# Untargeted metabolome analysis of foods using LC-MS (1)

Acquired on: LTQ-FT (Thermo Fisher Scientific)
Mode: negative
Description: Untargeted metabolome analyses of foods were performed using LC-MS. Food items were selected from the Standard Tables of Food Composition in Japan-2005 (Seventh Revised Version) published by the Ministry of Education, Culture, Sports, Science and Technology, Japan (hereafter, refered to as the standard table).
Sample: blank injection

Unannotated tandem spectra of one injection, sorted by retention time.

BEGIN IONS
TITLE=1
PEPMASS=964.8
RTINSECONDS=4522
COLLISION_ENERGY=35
947.4 261
946.1 515
934.8 127
929.3 199
918.1 199
871.8 999
861.1 813
653.5 220
459.9 522
459.1 220
END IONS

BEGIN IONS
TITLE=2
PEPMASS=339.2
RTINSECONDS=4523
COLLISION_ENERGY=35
339.3 32
323.4 100
322.1 62
321.3 999
295.4 85
271.2 36
243.4 49
184.0 80
183.0 367
END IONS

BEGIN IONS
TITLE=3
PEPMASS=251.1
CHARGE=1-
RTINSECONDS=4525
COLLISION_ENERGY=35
251.3 999
235.2 120
233.3 509
223.2 302
209.1 335
208.0 563
207.1 216
196.4 157
195.0 147
180.2 147
END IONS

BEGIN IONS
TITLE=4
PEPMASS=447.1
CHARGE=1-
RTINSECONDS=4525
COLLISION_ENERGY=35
432.0 211
429.3 362
418.1 295
417.2 999
405.5 213
401.2 456
379.1 381
347.1 749
178.8 188
149.0 572
END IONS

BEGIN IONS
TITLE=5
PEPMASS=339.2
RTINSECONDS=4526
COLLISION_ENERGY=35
339.2 67
323.4 303
322.1 102
321.3 999
311.6 40
303.3 42
271.0 86
198.0 40
184.1 66
182.9 447
END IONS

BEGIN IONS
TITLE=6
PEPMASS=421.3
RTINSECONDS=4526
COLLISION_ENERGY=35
404.3 139
403.3 999
393.3 178
386.1 128
385.0 324
375.5 188
357.2 544
353.2 201
339.2 294
255.9 185
END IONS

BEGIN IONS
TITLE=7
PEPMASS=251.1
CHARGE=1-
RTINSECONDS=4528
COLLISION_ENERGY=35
251.2 999
233.2 50
223.9 18
223.1 138
222.1 54
215.0 18
209.3 53
208.1 28
207.1 144
191.2 22
END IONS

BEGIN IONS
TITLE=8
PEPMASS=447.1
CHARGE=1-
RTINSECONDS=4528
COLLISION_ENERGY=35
432.2 606
429.4 333
417.2 999
403.1 366
402.0 202
400.9 300
347.2 990
178.9 244
158.9 350
149.0 444
END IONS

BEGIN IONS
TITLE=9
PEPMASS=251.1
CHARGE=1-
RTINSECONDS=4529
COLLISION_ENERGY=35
251.2 999
233.5 126
223.5 264
216.9 347
214.8 96
210.1 132
209.3 417
208.3 479
207.1 319
195.2 156
END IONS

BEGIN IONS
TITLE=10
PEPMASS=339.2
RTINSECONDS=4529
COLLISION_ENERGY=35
323.2 181
322.2 43
321.2 999
295.4 96
267.9 32
217.1 38
197.1 44
184.0 47
183.0 349
169.9 33
END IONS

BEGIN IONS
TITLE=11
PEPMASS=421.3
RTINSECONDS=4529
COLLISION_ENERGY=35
403.4 363
394.9 208
394.3 172
385.2 878
376.7 220
359.1 185
357.4 594
353.2 496
325.4 999
223.1 205
END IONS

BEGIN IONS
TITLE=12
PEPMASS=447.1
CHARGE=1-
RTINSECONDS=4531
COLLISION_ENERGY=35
432.2 214
429.6 200
428.8 296
418.4 168
417.3 999
411.2 310
401.3 257
347.2 642
159.0 190
149.0 295
END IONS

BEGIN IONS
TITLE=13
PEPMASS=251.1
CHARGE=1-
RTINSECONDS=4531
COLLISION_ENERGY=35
251.2 999
234.1 395
233.3 550
224.3 373
209.3 407
208.0 818
195.2 510
183.5 245
176.1 250
124.0 290
END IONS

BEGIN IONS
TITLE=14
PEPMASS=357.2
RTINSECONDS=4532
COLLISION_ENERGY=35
341.4 96
339.3 999
323.4 98
321.4 39
312.9 68
229.3 51
END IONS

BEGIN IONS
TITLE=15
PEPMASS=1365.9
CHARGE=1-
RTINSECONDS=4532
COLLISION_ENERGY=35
1331.9 999
END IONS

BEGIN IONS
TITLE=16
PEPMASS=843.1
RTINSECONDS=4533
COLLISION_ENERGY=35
825.2 609
821.0 762
815.8 708
807.2 999
804.3 442
796.8 393
665.5 338
634.7 626
512.5 852
425.2 363
END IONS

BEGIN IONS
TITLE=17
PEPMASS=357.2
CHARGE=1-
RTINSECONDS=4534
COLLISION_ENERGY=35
341.2 232
339.4 999
323.3 85
313.3 45
311.1 45
299.3 44
297.2 31
285.4 41
END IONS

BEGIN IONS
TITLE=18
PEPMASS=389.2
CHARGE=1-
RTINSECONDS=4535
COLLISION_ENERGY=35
371.3 999
345.2 120
343.1 145
329.4 97
289.3 133
273.2 105
261.1 139
247.2 227
233.2 150
219.2 99
END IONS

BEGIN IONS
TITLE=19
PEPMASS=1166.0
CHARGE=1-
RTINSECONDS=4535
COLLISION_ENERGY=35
1149.0 34
1089.5 31
1006.0 999
948.7 46
906.0 269
END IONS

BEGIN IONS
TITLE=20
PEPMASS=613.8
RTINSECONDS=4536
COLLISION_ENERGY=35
596.2 380
584.4 670
578.2 744
568.2 999
567.3 398
549.3 393
530.0 402
528.2 426
483.5 384
411.9 419
END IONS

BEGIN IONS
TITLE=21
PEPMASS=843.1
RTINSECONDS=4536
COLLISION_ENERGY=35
840.1 531
823.8 430
806.8 591
802.8 493
758.6 999
731.4 537
726.7 582
721.0 460
526.7 285
408.4 387
END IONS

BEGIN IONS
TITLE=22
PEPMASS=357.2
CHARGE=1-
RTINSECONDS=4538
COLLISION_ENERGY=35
341.4 106
340.7 55
339.3 999
323.4 71
313.3 74
311.2 54
299.0 40
297.2 31
285.3 33
229.3 36
END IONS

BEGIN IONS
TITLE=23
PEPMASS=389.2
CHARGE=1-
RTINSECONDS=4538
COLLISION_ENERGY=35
371.3 999
353.3 408
345.3 137
303.3 200
289.4 111
275.3 239
261.3 157
247.1 183
219.2 135
157.3 139
END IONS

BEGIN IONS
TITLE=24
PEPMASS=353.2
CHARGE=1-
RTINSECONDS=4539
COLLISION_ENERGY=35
337.3 152
335.3 999
309.2 70
307.0 54
259.2 146
257.3 40
183.1 31
END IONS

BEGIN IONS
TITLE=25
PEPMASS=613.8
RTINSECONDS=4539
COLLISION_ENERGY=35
613.6 496
605.7 974
595.4 999
568.0 568
559.9 684
538.4 491
520.7 708
495.1 772
396.4 552
284.0 749
END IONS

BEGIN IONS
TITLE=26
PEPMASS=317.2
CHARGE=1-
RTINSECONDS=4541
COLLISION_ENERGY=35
301.2 32
299.3 999
END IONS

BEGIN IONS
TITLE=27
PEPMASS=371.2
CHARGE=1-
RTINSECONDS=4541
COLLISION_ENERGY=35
353.3 999
339.2 33
335.3 72
325.2 49
311.2 33
309.3 53
301.2 35
259.2 34
END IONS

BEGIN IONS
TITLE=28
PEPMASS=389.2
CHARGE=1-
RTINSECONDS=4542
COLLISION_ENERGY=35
371.3 999
353.2 116
343.0 210
303.3 124
289.2 195
275.2 123
261.3 163
247.1 127
233.1 117
219.1 189
END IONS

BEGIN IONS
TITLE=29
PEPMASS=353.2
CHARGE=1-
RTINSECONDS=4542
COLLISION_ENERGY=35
338.4 37
337.3 236
335.2 999
325.5 42
311.2 34
309.1 87
297.4 38
259.3 125
257.2 50
251.4 34
END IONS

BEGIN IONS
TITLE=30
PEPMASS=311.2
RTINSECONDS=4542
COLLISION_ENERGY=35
311.2 129
293.2 708
267.2 179
249.3 202
247.3 224
198.1 116
197.2 146
184.1 222
183.1 999
169.9 72
END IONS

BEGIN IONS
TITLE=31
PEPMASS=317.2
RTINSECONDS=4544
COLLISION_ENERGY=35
301.2 32
299.2 999
END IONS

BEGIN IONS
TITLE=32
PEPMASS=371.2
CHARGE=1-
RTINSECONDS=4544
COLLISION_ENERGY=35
355.5 33
353.3 999
335.4 40
327.3 47
325.3 36
301.2 34
END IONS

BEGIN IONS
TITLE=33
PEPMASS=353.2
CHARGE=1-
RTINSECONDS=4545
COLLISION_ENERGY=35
337.2 255
335.3 999
309.2 128
259.2 151
END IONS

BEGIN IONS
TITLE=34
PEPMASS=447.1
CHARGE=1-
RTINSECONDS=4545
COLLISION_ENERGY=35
447.3 181
433.2 114
432.2 241
429.2 121
418.2 326
417.2 999
347.0 358
178.9 166
158.9 212
148.9 228
END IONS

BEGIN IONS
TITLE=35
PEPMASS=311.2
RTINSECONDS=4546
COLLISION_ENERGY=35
311.2 183
293.2 553
267.4 100
249.3 75
247.1 60
198.1 58
197.0 104
184.1 136
183.0 999
170.0 56
END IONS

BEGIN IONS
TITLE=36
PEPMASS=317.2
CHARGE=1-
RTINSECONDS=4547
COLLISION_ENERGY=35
299.2 999
END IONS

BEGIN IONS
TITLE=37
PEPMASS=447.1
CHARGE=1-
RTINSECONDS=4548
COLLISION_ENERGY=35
447.2 239
432.2 429
429.3 230
418.3 264
417.3 999
347.2 649
267.1 231
179.0 255
158.9 246
149.0 815
END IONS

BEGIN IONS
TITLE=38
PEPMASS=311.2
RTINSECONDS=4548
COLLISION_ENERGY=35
311.3 243
293.2 714
283.2 48
267.3 199
254.1 48
249.3 152
225.2 53
197.1 117
184.1 85
183.0 999
END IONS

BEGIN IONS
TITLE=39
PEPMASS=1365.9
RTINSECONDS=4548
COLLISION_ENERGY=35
1105.1 999
END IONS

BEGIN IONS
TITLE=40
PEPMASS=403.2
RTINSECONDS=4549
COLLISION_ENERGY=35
403.1 72
387.5 70
385.3 999
369.3 99
367.1 213
359.4 124
357.1 458
341.3 175
339.4 447
318.4 81
END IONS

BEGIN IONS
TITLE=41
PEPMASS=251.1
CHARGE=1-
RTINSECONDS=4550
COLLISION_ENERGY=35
251.1 999
235.1 26
233.2 45
223.1 138
222.2 81
209.1 72
208.1 188
207.0 153
204.8 30
169.1 32
END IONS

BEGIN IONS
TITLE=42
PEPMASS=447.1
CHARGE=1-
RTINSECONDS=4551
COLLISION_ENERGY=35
447.2 375
432.1 390
418.2 253
417.2 999
411.6 105
389.0 115
347.2 626
241.0 106
158.9 191
148.9 435
END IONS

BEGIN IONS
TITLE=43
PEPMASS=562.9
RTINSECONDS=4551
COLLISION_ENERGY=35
545.2 574
527.6 392
526.2 696
516.3 619
515.4 999
481.3 276
466.2 643
448.4 232
430.3 310
310.7 534
END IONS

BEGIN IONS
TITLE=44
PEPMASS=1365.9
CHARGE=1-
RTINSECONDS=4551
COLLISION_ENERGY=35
1206.3 999
END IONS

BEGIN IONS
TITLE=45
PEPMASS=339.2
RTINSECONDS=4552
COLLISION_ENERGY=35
339.2 61
323.4 330
321.2 999
295.3 87
285.2 33
184.0 46
183.0 286
END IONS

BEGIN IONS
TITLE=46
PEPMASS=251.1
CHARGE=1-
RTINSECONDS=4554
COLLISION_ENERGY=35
251.1 999
233.3 27
223.1 185
222.1 121
219.9 31
209.2 66
208.0 37
207.2 198
206.5 44
183.3 40
END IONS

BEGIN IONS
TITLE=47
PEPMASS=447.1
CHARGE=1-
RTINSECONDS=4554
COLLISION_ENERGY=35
432.2 261
418.2 179
417.2 999
402.7 84
347.2 664
267.2 142
241.1 88
179.0 152
159.0 289
149.1 488
END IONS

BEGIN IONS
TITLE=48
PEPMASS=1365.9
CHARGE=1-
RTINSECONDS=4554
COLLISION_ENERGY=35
1365.8 198
1296.7 999
END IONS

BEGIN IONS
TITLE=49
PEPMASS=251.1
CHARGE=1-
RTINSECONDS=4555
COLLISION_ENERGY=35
234.6 460
233.2 575
223.0 492
210.2 264
209.1 999
208.4 868
195.2 391
181.1 255
178.9 350
169.0 285
END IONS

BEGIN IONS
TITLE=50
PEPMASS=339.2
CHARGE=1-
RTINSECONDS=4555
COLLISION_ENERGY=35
323.3 122
322.1 39
321.2 999
271.3 34
196.9 83
184.1 98
183.0 280
END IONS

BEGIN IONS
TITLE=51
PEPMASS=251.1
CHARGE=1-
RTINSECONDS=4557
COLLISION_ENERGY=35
251.1 999
233.1 56
223.1 52
209.1 75
208.1 53
207.3 158
205.1 31
195.2 27
167.0 19
149.1 18
END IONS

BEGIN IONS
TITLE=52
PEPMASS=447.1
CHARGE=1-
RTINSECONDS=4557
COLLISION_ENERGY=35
432.3 290
418.3 130
417.2 999
411.5 89
347.2 560
267.2 74
241.0 95
179.0 114
158.9 158
149.0 503
END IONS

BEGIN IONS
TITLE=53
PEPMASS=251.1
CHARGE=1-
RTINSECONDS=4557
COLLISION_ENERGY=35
251.2 999
234.2 167
223.5 154
222.9 360
222.0 185
214.7 162
210.3 222
209.1 597
207.2 559
139.1 136
END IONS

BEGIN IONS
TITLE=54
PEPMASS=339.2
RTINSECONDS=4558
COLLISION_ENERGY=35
323.3 243
322.2 31
321.3 999
304.4 30
295.3 57
291.2 57
184.1 34
183.0 488
END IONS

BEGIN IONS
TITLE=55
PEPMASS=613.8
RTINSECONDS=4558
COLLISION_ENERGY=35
595.6 829
590.1 645
576.0 593
567.1 999
546.0 678
537.4 395
523.9 380
517.3 805
458.5 501
339.4 632
END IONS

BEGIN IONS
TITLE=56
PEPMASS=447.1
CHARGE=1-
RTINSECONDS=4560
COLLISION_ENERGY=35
432.3 365
431.2 139
429.1 94
418.3 189
417.3 999
348.1 99
347.2 665
267.1 148
158.9 225
149.0 343
END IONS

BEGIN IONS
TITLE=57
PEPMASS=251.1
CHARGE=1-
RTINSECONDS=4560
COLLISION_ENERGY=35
251.2 999
224.0 294
222.0 90
216.9 114
216.0 116
210.2 88
209.2 239
208.0 100
207.3 467
195.2 158
END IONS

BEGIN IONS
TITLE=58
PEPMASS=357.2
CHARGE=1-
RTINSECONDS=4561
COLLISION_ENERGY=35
341.4 161
340.5 53
339.3 999
323.2 94
315.4 42
313.2 34
311.5 33
297.2 47
285.3 47
185.0 33
END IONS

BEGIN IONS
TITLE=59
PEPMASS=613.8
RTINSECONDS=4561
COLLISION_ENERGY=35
604.8 587
596.0 521
573.1 805
569.4 999
568.0 785
567.2 812
517.2 536
421.0 704
402.2 424
401.4 791
END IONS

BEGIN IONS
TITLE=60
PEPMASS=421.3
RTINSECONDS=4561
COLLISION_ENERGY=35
403.2 999
385.2 257
375.6 144
374.9 856
357.3 809
353.5 204
341.2 458
339.5 191
325.4 196
188.6 125
END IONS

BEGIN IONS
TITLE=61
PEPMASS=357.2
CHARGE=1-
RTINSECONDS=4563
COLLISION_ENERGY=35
341.3 221
339.2 999
323.4 59
313.2 56
311.2 47
285.3 51
END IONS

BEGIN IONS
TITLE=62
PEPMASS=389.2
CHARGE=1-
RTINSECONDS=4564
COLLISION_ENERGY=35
372.2 140
371.3 999
353.3 173
343.2 269
289.3 363
275.2 438
273.0 145
261.2 290
247.2 124
227.4 132
END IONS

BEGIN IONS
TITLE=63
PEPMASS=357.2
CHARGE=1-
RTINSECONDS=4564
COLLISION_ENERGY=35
343.4 102
341.3 999
339.9 31
END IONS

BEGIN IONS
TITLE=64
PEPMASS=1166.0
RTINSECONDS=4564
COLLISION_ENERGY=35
1145.9 48
1121.7 41
1118.9 37
1106.6 35
1006.0 999
906.0 335
890.0 178
816.3 81
END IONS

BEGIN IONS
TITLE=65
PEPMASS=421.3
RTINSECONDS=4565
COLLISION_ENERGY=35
412.8 186
403.5 586
402.9 999
385.2 453
375.1 233
361.0 237
357.2 624
343.3 203
262.9 290
224.1 183
END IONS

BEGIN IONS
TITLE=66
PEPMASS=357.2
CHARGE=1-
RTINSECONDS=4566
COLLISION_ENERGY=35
341.3 195
339.3 999
323.2 135
311.2 43
285.3 34
END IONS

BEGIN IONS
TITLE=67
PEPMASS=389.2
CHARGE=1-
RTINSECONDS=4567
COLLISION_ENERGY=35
371.3 999
345.3 337
343.1 117
302.9 131
301.3 115
292.8 133
289.3 199
275.1 436
261.3 134
247.2 175
END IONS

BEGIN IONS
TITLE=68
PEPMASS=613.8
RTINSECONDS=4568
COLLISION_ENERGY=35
596.7 464
596.1 773
595.0 999
577.0 325
569.9 778
568.0 837
518.1 529
517.3 391
400.9 432
358.4 365
END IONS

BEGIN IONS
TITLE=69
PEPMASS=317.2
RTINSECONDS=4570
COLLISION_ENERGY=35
299.2 999
END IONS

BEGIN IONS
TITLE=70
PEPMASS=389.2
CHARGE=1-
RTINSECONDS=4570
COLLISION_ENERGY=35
372.5 319
371.4 999
353.2 314
343.2 219
289.2 490
275.2 453
261.2 246
259.1 282
219.1 328
201.1 213
END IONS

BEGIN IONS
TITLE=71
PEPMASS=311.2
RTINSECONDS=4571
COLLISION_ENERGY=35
311.4 71
293.2 448
267.3 136
251.3 45
249.3 103
247.0 56
197.1 97
184.1 134
183.0 999
169.9 41
END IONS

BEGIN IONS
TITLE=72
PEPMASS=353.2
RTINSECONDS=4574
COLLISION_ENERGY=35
337.3 324
335.3 999
311.4 32
309.2 76
295.1 51
285.1 45
259.4 163
241.4 39
227.2 36
END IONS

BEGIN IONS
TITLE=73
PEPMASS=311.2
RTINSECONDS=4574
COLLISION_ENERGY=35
311.4 189
293.2 703
267.3 116
249.3 134
247.3 55
226.2 56
225.1 49
197.0 124
184.2 135
183.0 999
END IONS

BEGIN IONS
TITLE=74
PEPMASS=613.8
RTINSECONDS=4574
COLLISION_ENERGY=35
596.1 329
595.4 999
590.6 201
577.1 298
567.9 183
566.8 122
546.6 205
472.8 139
413.4 143
274.9 228
END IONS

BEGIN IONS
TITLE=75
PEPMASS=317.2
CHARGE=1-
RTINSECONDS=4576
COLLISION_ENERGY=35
301.2 37
299.3 999
END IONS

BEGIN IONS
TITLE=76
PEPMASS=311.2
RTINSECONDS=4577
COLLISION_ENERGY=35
311.3 109
293.2 999
267.3 241
249.3 56
212.1 116
198.0 87
197.0 85
184.0 292
183.0 948
169.9 51
END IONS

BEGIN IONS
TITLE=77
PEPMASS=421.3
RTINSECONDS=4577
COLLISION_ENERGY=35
419.3 126
403.2 999
385.3 310
374.9 308
364.4 118
363.1 189
357.4 471
339.3 462
325.3 469
265.1 127
END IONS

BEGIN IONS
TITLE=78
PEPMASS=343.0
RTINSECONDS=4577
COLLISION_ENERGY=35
327.2 63
326.3 98
325.3 999
324.2 304
299.1 175
297.1 81
281.3 84
269.3 52
229.0 62
193.1 624
END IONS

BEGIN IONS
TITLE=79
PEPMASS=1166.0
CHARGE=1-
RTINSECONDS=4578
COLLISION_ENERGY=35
1156.6 37
1148.0 155
1006.0 999
906.1 188
823.4 44
END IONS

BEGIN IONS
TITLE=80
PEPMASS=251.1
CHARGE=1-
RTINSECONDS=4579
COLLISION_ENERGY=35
251.1 999
233.3 56
232.6 27
224.2 51
223.2 158
209.1 59
208.1 62
207.1 138
193.3 33
181.3 53
END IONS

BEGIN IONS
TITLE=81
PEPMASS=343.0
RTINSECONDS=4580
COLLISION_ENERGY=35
327.2 50
326.4 57
325.3 999
324.3 398
311.3 58
307.4 58
297.9 64
296.9 47
283.1 133
193.0 761
END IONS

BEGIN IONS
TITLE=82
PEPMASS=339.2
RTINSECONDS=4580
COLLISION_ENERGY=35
323.2 189
322.1 86
321.3 999
296.0 39
295.1 61
271.3 38
184.0 97
183.0 376
END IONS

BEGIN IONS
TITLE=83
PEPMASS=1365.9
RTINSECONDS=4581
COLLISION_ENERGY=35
1323.3 999
1179.0 485
1063.1 435
857.6 392
END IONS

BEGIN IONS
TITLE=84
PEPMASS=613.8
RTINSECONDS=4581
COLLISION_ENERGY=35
611.2 340
596.2 675
595.4 999
587.9 224
577.3 464
569.5 271
567.9 746
567.1 786
555.8 305
471.5 269
END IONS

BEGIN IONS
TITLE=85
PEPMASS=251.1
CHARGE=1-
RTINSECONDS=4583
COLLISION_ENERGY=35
251.1 999
234.9 27
233.1 132
223.1 157
222.1 70
209.1 125
208.1 185
207.1 297
206.1 24
195.9 40
END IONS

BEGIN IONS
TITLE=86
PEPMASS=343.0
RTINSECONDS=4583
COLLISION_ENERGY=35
343.2 41
327.3 46
326.3 62
325.4 999
324.3 330
299.2 217
297.2 92
283.1 95
263.0 57
193.0 880
END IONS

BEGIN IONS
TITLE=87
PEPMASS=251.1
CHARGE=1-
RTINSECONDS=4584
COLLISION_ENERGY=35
251.1 337
236.9 165
233.3 107
223.3 310
209.3 999
208.1 97
207.0 235
188.2 237
160.8 75
97.1 174
END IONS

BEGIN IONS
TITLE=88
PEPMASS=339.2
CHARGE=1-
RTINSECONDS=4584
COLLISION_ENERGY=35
339.3 47
323.3 241
321.3 999
295.1 111
275.4 79
197.0 48
184.2 51
183.0 294
END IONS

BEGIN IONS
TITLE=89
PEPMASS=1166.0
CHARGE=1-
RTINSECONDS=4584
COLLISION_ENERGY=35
1148.5 45
1147.6 45
1142.8 53
1005.9 999
END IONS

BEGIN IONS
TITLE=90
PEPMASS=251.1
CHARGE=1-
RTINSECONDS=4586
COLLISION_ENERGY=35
251.2 999
233.1 141
224.1 65
223.3 190
222.0 75
215.1 54
207.1 181
195.2 57
193.2 53
184.1 66
END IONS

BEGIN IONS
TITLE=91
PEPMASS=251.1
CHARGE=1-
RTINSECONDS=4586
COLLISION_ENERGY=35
251.1 647
233.3 451
224.2 289
209.2 999
208.1 380
207.1 490
206.1 252
195.2 375
188.2 342
160.6 238
END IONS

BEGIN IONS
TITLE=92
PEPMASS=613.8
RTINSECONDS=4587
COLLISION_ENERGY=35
584.5 443
582.6 670
578.6 438
577.0 459
570.0 895
567.1 477
552.3 567
517.2 999
491.1 343
468.9 685
END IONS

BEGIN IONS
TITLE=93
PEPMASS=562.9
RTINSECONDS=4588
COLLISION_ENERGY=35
540.6 281
519.3 188
517.3 335
516.2 999
498.5 218
489.3 177
478.3 195
415.1 197
402.3 219
343.0 185
END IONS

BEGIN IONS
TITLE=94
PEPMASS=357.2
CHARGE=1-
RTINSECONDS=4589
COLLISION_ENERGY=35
341.4 160
339.3 999
323.4 69
313.2 73
311.0 35
285.1 36
201.2 34
END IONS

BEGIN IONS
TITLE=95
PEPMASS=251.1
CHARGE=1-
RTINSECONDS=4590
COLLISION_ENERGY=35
251.0 979
237.3 208
233.6 328
224.2 351
215.1 134
209.6 999
208.1 492
193.1 151
184.2 145
182.8 174
END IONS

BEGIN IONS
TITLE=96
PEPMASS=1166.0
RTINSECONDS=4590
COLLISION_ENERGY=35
1146.0 30
1077.1 37
1066.5 55
1006.1 999
END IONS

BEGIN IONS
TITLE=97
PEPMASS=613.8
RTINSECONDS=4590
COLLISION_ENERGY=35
596.7 735
595.3 490
593.9 999
569.4 732
567.4 885
537.2 731
523.5 503
480.4 681
419.6 668
282.0 529
END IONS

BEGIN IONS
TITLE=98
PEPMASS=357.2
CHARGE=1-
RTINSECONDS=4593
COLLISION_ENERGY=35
341.3 214
339.4 999
323.3 98
313.1 34
299.4 38
294.8 46
269.3 33
257.1 44
229.1 31
END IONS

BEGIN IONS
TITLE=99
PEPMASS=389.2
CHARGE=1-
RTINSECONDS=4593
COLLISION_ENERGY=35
380.4 105
372.4 181
371.3 999
362.1 124
345.2 241
343.2 146
303.3 118
289.1 233
233.1 115
219.0 156
END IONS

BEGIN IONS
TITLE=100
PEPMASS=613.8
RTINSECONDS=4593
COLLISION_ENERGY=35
604.3 999
590.3 263
572.1 262
545.7 934
542.4 439
507.7 300
493.0 256
457.2 255
401.9 363
281.9 253
END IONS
